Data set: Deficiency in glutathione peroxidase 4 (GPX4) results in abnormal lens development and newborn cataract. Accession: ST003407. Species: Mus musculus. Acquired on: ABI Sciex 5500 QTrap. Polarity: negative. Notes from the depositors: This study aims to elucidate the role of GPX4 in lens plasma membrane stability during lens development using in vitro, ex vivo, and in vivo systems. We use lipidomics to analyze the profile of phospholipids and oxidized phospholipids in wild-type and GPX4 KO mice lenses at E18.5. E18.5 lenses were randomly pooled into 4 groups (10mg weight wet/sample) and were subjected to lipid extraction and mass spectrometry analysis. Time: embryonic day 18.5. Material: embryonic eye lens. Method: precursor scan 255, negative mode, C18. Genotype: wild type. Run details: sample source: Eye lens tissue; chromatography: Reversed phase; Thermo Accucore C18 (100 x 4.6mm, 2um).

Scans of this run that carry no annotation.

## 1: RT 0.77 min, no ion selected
532.2:44 474.2:100 428.6:38 399.2:50 379.1:75 359.0:88 320.6:75

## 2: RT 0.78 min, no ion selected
586.8:19 417.4:14 386.4:19 360.3:100 338.7:21

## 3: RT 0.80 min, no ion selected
362.5:100 322.5:67

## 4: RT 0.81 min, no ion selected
531.3:64 508.0:18 418.0:82 358.7:100 302.5:18

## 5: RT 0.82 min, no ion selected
601.0:18 398.0:18 391.2:36 360.8:100

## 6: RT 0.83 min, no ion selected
582.0:95 452.0:36 405.4:27 388.5:100 378.8:18 354.8:77 341.2:68 316.4:45

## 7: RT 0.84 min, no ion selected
428.0:36 400.6:36 369.2:30 353.7:42 335.0:100 303.3:9

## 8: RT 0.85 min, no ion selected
661.3:33 532.0:83 379.6:56 362.0:44 322.6:67 319.2:100 314.1:39

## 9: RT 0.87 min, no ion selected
573.2:50 514.5:75 491.4:62 406.6:75 359.2:100 339.2:50

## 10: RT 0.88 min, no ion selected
533.0:100 446.6:56 406.4:48 362.4:37 358.7:26 320.0:15

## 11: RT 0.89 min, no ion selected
563.0:40 412.0:100 404.0:20 397.3:47 358.7:20

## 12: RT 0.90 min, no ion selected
531.7:15 486.0:60 430.8:40 399.2:100 340.7:15 321.7:30

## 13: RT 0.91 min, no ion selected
527.4:10 429.0:6 418.5:6 387.0:48 359.0:100 338.0:19

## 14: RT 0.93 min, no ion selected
738.6:30 508.0:40 486.0:20 461.4:30 448.8:25 386.9:50 380.8:40 362.2:25 359.5:100 342.2:50 338.4:45

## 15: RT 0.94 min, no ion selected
543.0:11 492.3:8 470.5:11 429.4:14 422.7:8 418.5:11 398.2:11 391.8:11 383.0:33 377.4:17 370.0:22 359.0:100 339.0:22 327.0:11

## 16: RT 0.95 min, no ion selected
606.0:100 404.0:19 355.2:48 334.8:19 318.0:71 302.9:29

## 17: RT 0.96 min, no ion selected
423.8:29 387.4:21 368.4:21 360.4:83 339.0:25 320.1:100

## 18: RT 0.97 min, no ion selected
778.0:82 532.5:100 509.8:45 362.7:64 359.0:55 342.6:55 319.4:91

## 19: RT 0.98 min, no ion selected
616.0:44 535.0:83 399.8:61 385.2:100 378.6:33 369.7:33 359.4:44 320.0:44

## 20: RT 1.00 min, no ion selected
470.0:22 438.8:22 429.2:44 420.4:33 400.6:33 358.5:11 336.5:100

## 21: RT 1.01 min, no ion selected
512.8:19 408.6:46 398.0:62 380.2:27 359.6:100 339.8:15 322.3:96

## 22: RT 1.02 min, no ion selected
501.7:50 423.5:57 404.9:21 387.3:50 363.3:100 359.4:18 322.9:25 320.0:43

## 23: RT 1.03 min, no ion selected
514.0:75 386.0:100 364.6:83 358.6:42 342.6:50

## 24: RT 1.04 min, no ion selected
612.0:13 563.6:17 532.5:7 522.7:10 448.9:100 398.8:12 383.7:23 363.5:27 314.8:8

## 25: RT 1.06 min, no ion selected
853.5:3 571.0:27 532.2:8 490.7:100 427.7:5 402.7:33 379.0:18 359.9:9 338.5:3 318.6:11 314.5:12 303.0:29

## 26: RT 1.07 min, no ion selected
411.0:100 388.3:40 358.9:80 351.1:93 325.0:60

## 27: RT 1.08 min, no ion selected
543.5:36 426.7:100 395.1:68 384.0:8 358.2:20 303.8:8

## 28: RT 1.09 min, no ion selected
446.0:90 357.6:100 352.5:20 336.0:80

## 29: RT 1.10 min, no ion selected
526.8:82 510.4:45 478.0:36 445.4:23 399.9:27 378.9:55 364.2:14 359.0:95 343.1:100 339.5:27 314.0:18 305.0:55

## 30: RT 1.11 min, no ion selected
405.0:90 390.0:43 358.7:100 348.0:19

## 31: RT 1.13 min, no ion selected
560.6:17 419.6:20 404.6:70 397.3:60 358.8:100 319.3:10

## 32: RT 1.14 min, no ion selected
668.8:56 458.0:22 408.1:100 315.6:56 302.5:11

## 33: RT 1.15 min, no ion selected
532.5:9 431.6:26 418.9:100 358.5:74

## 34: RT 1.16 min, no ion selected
571.2:12 535.0:28 435.4:19 397.1:100 359.3:62 339.0:12 314.4:16 302.0:12

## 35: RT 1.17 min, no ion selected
473.6:66 446.0:21 418.8:17 359.0:100 341.0:72 319.6:76

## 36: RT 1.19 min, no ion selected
403.8:45 384.5:100 358.5:73 341.2:36 321.8:45

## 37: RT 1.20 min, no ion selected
834.8:100 544.0:20 441.0:40 430.0:45 386.0:20 376.0:40 358.9:30 348.6:30 340.8:25 314.5:10

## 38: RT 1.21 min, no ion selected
880.7:13 447.0:65 432.5:91 397.4:52 339.6:100 326.8:17 322.6:52

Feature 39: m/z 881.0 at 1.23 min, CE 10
880.8:100 780.8:36 694.8:32 674.8:44 616.9:33 589.0:28 572.9:53 564.9:37 512.9:28 504.9:29 496.9:35 472.8:32 446.9:36 441.0:29 412.9:31 401.0:29 369.0:36 351.0:56

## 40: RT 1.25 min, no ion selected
553.3:60 488.7:20 422.0:100 333.7:93

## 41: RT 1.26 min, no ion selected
532.2:100 448.0:25 425.0:75 394.5:25 383.8:62 342.7:19 314.5:25

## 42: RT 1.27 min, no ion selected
462.8:67 446.1:58 442.0:67 418.0:33 394.2:92 358.7:50 339.1:100 318.8:58

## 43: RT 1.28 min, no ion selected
593.8:32 572.8:32 533.8:23 512.5:9 491.7:41 418.6:27 364.0:18 358.5:100 343.3:91 319.1:55 302.6:23

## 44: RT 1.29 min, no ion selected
511.7:14 496.5:19 402.7:14 359.0:100 342.9:86

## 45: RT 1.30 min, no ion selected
359.4:100 314.5:40

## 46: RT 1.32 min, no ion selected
542.6:21 437.4:21 403.0:62 370.8:14 342.5:100 318.7:97

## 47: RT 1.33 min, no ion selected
535.0:50 388.3:58 376.3:12 370.0:17 358.7:38 354.8:67 322.2:100 314.0:33

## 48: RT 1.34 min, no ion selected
446.7:35 404.3:100 378.0:71 362.4:59 301.4:59

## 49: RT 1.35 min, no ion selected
538.4:22 404.4:37 399.5:11 385.5:15 359.0:100

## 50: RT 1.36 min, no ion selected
403.2:58 385.6:50 378.5:15 359.3:100 343.3:19 339.8:27 319.3:12

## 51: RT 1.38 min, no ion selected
532.0:25 512.1:39 474.6:14 454.8:11 427.8:11 420.0:100 402.2:28 391.3:8 364.0:22 358.8:53 339.5:31 322.2:28

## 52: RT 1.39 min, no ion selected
500.8:53 400.8:100 358.8:93 319.2:53

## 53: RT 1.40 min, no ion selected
532.0:32 427.5:8 415.2:32 381.1:100 357.6:40

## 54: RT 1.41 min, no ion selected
464.5:23 448.8:37 437.0:100 399.1:47 340.5:13 319.3:40

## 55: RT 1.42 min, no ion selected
577.5:8 492.3:12 424.0:17 405.0:25 381.2:54 358.8:29 338.4:100 322.5:67

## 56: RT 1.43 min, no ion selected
495.4:75 365.4:75 302.8:100

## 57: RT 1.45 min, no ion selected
611.3:19 531.3:88 340.2:56 318.2:100

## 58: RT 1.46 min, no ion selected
412.8:100 371.5:29

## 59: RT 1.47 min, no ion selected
419.2:62 319.0:100

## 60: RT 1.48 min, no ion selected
987.0:100 357.3:93 302.6:80

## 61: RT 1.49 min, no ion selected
925.4:100 853.6:100

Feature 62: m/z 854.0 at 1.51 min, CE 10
798.3:10 794.3:4 792.2:7 564.5:35 562.7:11 562.5:100 560.4:64 558.5:16 506.5:22 504.5:64 502.5:74 500.6:28 446.6:21 444.6:35 442.7:8 330.7:4 328.7:16 326.7:15

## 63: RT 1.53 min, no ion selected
950.5:25 900.0:100 368.0:100

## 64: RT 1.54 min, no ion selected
977.4:100

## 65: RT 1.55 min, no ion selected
929.0:100 851.3:25 718.2:42

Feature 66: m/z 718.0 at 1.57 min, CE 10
682.5:28 572.5:15 564.5:35 562.5:97 558.6:46 514.5:43 512.5:23 510.8:14 504.6:23 456.6:55 454.6:34 446.6:100 444.5:25 330.7:49 328.7:55 326.7:22 297.9:46 268.9:15

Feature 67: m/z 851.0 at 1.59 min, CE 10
850.7:16 814.1:23 796.2:27 794.2:100 792.2:30 790.2:35 736.3:19 646.8:14 562.5:12 560.5:45 558.5:66 556.5:16 504.5:20 502.5:15 500.5:30 452.6:21 442.6:12 326.8:20

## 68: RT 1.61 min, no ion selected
982.5:11 503.4:33 386.0:83 361.0:100 344.0:67

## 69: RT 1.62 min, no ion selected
936.5:45 878.9:55 863.0:68 457.3:100 359.4:27

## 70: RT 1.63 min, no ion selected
974.8:67 865.1:100 418.5:17 338.8:58

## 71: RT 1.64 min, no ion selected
795.6:100 457.2:83 321.2:83

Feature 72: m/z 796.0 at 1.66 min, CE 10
796.3:12 564.4:52 562.5:100 560.4:50 512.6:17 506.6:48 504.6:91 502.5:50 500.6:20 447.0:11 446.6:83 444.6:61 442.6:31 336.8:12 328.7:27 326.7:33 324.8:28 103.0:16

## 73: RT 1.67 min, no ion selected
441.7:24 358.7:100

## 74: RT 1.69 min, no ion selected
894.4:33 358.5:20 353.4:20 339.8:100
